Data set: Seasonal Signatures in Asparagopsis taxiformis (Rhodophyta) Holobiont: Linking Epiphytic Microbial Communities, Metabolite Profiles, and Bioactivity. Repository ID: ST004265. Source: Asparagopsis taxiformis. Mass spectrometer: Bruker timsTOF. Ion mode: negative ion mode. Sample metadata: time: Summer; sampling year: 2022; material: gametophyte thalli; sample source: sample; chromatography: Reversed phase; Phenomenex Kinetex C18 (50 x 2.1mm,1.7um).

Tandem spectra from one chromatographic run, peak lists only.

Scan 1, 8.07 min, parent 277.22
strong (>30%): 277.22

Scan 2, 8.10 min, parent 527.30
strong (>30%): 126.90

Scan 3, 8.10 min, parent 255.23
strong (>30%): 255.23

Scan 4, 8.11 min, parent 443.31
strong (>30%): 155.05 187.07
medium (5-30%): 113.03 114.02 125.04 139.05 145.06 156.05 167.05 365.16 366.17

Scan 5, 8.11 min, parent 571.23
strong (>30%): 126.91
medium (5-30%): 255.24

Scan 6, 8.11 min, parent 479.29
strong (>30%): 155.05 311.29

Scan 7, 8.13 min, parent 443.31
strong (>30%): 155.05
medium (5-30%): 113.04 114.02 125.04 156.05 167.05 187.07 309.22 365.17

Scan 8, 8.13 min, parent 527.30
strong (>30%): 526.33

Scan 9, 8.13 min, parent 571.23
strong (>30%): 126.91
medium (5-30%): 255.24 337.24

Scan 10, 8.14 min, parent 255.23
strong (>30%): 255.23
medium (5-30%): 255.21

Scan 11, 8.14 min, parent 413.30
strong (>30%): 155.04

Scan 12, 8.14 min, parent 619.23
strong (>30%): 126.91
medium (5-30%): 491.34

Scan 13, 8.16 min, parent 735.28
strong (>30%): 126.91

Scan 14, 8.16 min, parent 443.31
strong (>30%): 155.05
medium (5-30%): 113.04 125.03 126.91 186.12 188.08 381.28

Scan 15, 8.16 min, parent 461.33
strong (>30%): 461.33
medium (5-30%): 126.90

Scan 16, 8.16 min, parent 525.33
strong (>30%): 525.33
medium (5-30%): 227.20

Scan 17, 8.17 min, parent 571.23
strong (>30%): 126.90
medium (5-30%): 255.23
weak (<5%): 337.24

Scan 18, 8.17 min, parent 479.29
strong (>30%): 155.05 187.07

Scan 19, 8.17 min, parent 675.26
strong (>30%): 126.91

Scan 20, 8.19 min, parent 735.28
strong (>30%): 126.90

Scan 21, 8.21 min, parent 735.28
strong (>30%): 126.91

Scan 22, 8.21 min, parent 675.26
strong (>30%): 126.90

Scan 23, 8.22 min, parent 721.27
strong (>30%): 126.91
weak (<5%): 184.87

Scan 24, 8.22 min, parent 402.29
strong (>30%): 255.23 267.23

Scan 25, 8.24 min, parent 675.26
strong (>30%): 126.91

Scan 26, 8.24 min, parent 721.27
strong (>30%): 126.91

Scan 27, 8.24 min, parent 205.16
strong (>30%): 205.16
weak (<5%): 204.88

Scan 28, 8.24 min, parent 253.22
strong (>30%): 253.22

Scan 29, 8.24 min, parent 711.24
strong (>30%): 126.90

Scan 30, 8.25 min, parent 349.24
strong (>30%): 349.24

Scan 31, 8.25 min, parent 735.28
strong (>30%): 126.91

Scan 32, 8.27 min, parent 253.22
strong (>30%): 253.22
medium (5-30%): 150.99

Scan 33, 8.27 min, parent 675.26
strong (>30%): 126.90

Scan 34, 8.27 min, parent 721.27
strong (>30%): 126.90

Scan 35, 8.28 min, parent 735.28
strong (>30%): 126.91

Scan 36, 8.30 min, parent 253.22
strong (>30%): 253.22

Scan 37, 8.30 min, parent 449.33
strong (>30%): 449.33
medium (5-30%): 126.91

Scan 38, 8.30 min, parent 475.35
strong (>30%): 475.35
medium (5-30%): 375.70 473.38

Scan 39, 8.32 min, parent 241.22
strong (>30%): 241.22

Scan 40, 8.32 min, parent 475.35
strong (>30%): 475.35

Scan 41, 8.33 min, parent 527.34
strong (>30%): 527.34
medium (5-30%): 126.90 493.30

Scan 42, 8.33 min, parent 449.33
strong (>30%): 449.33
medium (5-30%): 126.91

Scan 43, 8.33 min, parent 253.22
strong (>30%): 253.22
weak (<5%): 235.21

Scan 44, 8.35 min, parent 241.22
strong (>30%): 241.22
medium (5-30%): 222.06

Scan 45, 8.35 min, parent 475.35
strong (>30%): 475.35
medium (5-30%): 474.38

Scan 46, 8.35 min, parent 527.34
strong (>30%): 527.34
medium (5-30%): 126.91 468.23

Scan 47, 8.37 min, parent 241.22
strong (>30%): 241.22

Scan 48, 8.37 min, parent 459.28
strong (>30%): 127.04 355.26

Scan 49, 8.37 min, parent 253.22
strong (>30%): 253.22

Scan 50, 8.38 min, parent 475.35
strong (>30%): 475.35
weak (<5%): 219.09 475.32 475.39

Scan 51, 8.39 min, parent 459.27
strong (>30%): 355.27 397.35
